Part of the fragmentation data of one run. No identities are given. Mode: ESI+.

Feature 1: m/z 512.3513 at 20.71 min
m_z = [120.0819, 132.1029, 155.0829, 169.0592, 173.1297, 177.1142, 187.1485, 189.0858, 200.1799, 201.1249, 205.0953, 212.1446, 215.1457, 217.0784, 227.1723, 229.1537, 263.1145, 264.1422, 265.1893, 268.1631, 269.1250, 269.1618, 302.1660, 306.1505, 312.1543, 353.2472, 354.2570, 357.1639, 381.2515, 382.2584, 387.1585, 406.6590, 466.3390, 494.3385, 509.2868, 510.2722]
y = [18, 26, 37, 25, 27, 34, 27, 23, 19, 27, 37, 18, 20, 26, 35, 41, 25, 26, 19, 71, 20, 22, 42, 23, 27, 42, 20, 19, 100, 35, 19, 32, 39, 18, 23, 23]

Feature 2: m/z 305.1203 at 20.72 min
m_z = [93.0323, 116.0692, 121.0885, 129.0778, 130.0672, 132.1014, 146.0275, 150.0884, 163.1169, 166.0965, 168.0733, 172.0785, 174.0804, 181.0142, 184.0685, 196.0786, 197.1329, 201.1206, 213.1079, 215.1054, 226.0101, 227.8840, 230.1239, 234.1167, 243.0879, 245.1851, 253.0903, 257.0794, 259.1119, 260.1189, 261.1089, 265.1407, 285.0874, 289.1282, 303.1426, 305.1190]
y = [10, 8, 8, 8, 8, 9, 23, 9, 8, 9, 9, 23, 9, 8, 9, 9, 12, 10, 29, 12, 8, 11, 8, 8, 8, 8, 8, 14, 100, 14, 12, 8, 10, 9, 10, 21]

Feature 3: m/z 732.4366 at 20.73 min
m_z = [120.0791, 143.1181, 157.0958, 167.0818, 171.1127, 172.1197, 173.1258, 185.0921, 186.0960, 187.1148, 199.1801, 201.1247, 205.0621, 217.1361, 226.1175, 229.1226, 231.1762, 245.1303, 252.1700, 270.1782, 280.1653, 281.1727, 298.1797, 300.1585, 314.1518, 316.1900, 318.1926, 332.1590, 342.1617, 399.2303, 415.2536, 416.2605, 417.2510, 427.2343, 474.2889, 562.3121]
y = [42, 30, 24, 42, 53, 17, 28, 41, 18, 21, 17, 33, 16, 19, 21, 17, 32, 26, 19, 28, 60, 17, 52, 18, 26, 18, 30, 37, 17, 18, 100, 32, 17, 16, 19, 17]

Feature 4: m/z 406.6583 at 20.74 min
m_z = [120.0812, 136.0762, 146.1174, 158.0438, 158.0947, 182.0829, 197.1352, 201.0996, 213.1102, 217.1418, 222.1153, 227.1143, 238.0516, 241.1947, 247.1139, 253.1285, 255.9774, 256.1301, 262.1141, 263.1386, 268.1048, 271.0918, 272.1799, 286.0930, 287.1943, 288.2004, 299.1903, 299.6790, 300.1768, 311.2089, 312.1391, 319.8658, 323.1980, 328.1361, 353.1983, 354.8863]
y = [100, 66, 30, 28, 26, 36, 40, 33, 27, 38, 30, 27, 27, 64, 50, 33, 29, 34, 35, 90, 32, 27, 37, 29, 74, 28, 28, 26, 31, 29, 30, 27, 33, 27, 27, 29]

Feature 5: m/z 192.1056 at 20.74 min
m_z = [50.0701, 65.0234, 66.0116, 102.1020, 116.9087, 116.9315, 117.0528, 118.0704, 120.0840, 124.0049, 124.0736, 126.0909, 128.9535, 131.0756, 132.0789, 134.0618, 135.0684, 135.0742, 136.0761, 148.0200, 148.0926, 149.1033, 150.0921, 151.1009, 152.0876, 156.9194, 160.9123, 161.8975, 164.0718, 170.9618, 174.1146, 179.9293, 181.0663, 181.0968, 189.1312, 192.1034]
y = [14, 15, 15, 16, 16, 21, 26, 24, 15, 18, 18, 19, 21, 20, 31, 45, 19, 25, 13, 21, 19, 16, 100, 19, 21, 22, 13, 15, 17, 16, 16, 20, 29, 21, 13, 66]

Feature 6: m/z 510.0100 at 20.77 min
m_z = [143.1151, 155.0811, 158.1202, 173.1318, 200.1440, 200.1741, 201.1140, 201.1240, 201.1435, 211.1070, 216.1420, 228.1333, 229.1176, 229.1499, 245.1133, 245.1863, 263.1476, 268.1596, 270.9252, 279.1707, 280.1727, 302.1759, 314.2434, 323.2066, 331.7306, 336.2366, 338.1242, 341.2184, 353.2513, 377.1416, 389.6584, 393.1960, 406.2178, 506.2568, 507.2483, 508.2428]
y = [30, 34, 43, 46, 59, 31, 49, 36, 36, 30, 45, 75, 100, 49, 41, 42, 42, 44, 33, 88, 31, 32, 30, 35, 32, 36, 31, 30, 32, 38, 33, 33, 31, 48, 35, 37]

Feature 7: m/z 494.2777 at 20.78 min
m_z = [117.0614, 120.0772, 129.1002, 143.1192, 144.0787, 166.0857, 175.0289, 197.1278, 201.1250, 202.1285, 203.1465, 227.1773, 229.1197, 231.1197, 235.1137, 252.1033, 263.1006, 265.1526, 271.1194, 287.1558, 296.0995, 300.1197, 301.1540, 323.1316, 328.1872, 334.1761, 351.6573, 371.7318, 383.6841, 394.1656, 395.1887, 415.1873, 424.1736, 443.7609, 492.2315, 492.2595]
y = [17, 35, 28, 16, 34, 41, 16, 18, 100, 20, 28, 25, 91, 21, 23, 17, 36, 56, 20, 24, 18, 17, 17, 17, 26, 20, 19, 17, 19, 26, 17, 18, 17, 17, 23, 17]

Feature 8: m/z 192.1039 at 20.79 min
m_z = [85.8648, 116.9345, 117.0550, 122.0707, 124.9522, 125.0100, 132.0427, 132.9032, 134.0599, 134.9445, 149.0888, 150.0906, 151.0887, 159.0735, 164.0781, 174.9210, 178.0672, 183.0312, 188.9426, 192.1026]
y = [41, 26, 32, 45, 29, 44, 19, 47, 96, 31, 25, 100, 33, 32, 33, 32, 31, 25, 29, 67]

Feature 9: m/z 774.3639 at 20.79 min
m_z = [132.1009, 158.0454, 166.0879, 185.1326, 201.1231, 203.0661, 207.1119, 215.1447, 227.1127, 229.1179, 229.1548, 231.0643, 232.0652, 235.1046, 238.1160, 243.1231, 259.0964, 263.1484, 269.1357, 273.0725, 279.1281, 288.1304, 313.1482, 313.1904, 316.1520, 324.0907, 330.1642, 344.1486, 352.0863, 360.1037, 370.0926, 388.1002, 390.1089, 457.1571, 473.1877, 501.1857]
y = [14, 32, 17, 11, 24, 27, 12, 18, 10, 26, 10, 50, 13, 17, 11, 12, 16, 11, 11, 64, 12, 11, 13, 12, 11, 10, 10, 11, 10, 16, 19, 100, 12, 11, 19, 48]

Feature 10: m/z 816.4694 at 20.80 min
m_z = [159.0922, 187.0901, 200.1465, 202.0837, 203.1408, 215.1417, 229.1534, 255.1483, 258.1470, 263.1390, 270.1672, 272.1760, 273.1797, 283.1448, 287.1737, 297.1566, 298.1559, 300.1719, 301.1190, 301.1769, 315.1680, 368.2345, 382.2408, 383.2314, 386.2215, 400.2553, 410.2392, 414.2196, 428.2456, 429.2530, 473.2533, 483.2419, 484.2335, 586.3305, 596.3109, 614.3345]
y = [19, 14, 13, 13, 39, 15, 19, 16, 12, 10, 15, 100, 15, 13, 27, 31, 14, 31, 11, 17, 34, 11, 12, 14, 12, 16, 24, 11, 32, 11, 13, 20, 15, 15, 13, 13]

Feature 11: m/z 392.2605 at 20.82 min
m_z = [120.0536, 120.0825, 121.0886, 126.9339, 131.0745, 136.0777, 149.0211, 149.9885, 155.9247, 164.0044, 166.0872, 169.0851, 178.0169, 179.0371, 179.1089, 189.0986, 196.0713, 199.0954, 199.9943, 201.1246, 204.0963, 205.0708, 224.9024, 229.1176, 233.1685, 240.1209, 242.1591, 244.0997, 245.1042, 256.0730, 264.0669, 277.1244, 310.9951, 336.0946, 344.1289, 389.2271]
y = [24, 100, 26, 25, 29, 35, 49, 25, 26, 29, 32, 24, 27, 24, 24, 25, 31, 26, 24, 34, 24, 25, 24, 28, 29, 25, 24, 25, 26, 31, 27, 28, 25, 24, 28, 25]

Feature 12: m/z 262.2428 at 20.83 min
m_z = [111.0545, 120.0827, 121.9936, 124.0472, 124.9769, 127.8879, 132.1093, 138.0574, 138.1228, 138.9888, 140.0293, 140.1022, 144.9279, 154.0213, 156.1744, 157.0118, 158.9136, 160.0712, 176.0354, 179.0611, 188.0093, 194.9954, 198.9299, 200.2017, 200.9268, 201.2049, 201.9299, 203.1449, 218.0553, 234.0408, 234.9537, 236.9444, 236.9770, 237.8832, 249.0926, 256.9904]
y = [31, 30, 26, 25, 24, 27, 48, 29, 23, 23, 24, 31, 24, 23, 51, 27, 38, 26, 23, 27, 27, 23, 47, 100, 63, 33, 31, 30, 27, 25, 25, 37, 26, 23, 23, 27]

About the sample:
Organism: Homo sapiens
Mass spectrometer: maXis
Preparation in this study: Sputum collected in liquid nitrogen dewar; extracted with ethyl acetate and methanol; 1 hour HPLC run on maXis QTOF.
Clinical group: cystic fibrosis
Material: sputum
Method: maXis, HPLC 1 hour
Title: HPLC CF Sputa Ex v St May 2014 maxis
Accession: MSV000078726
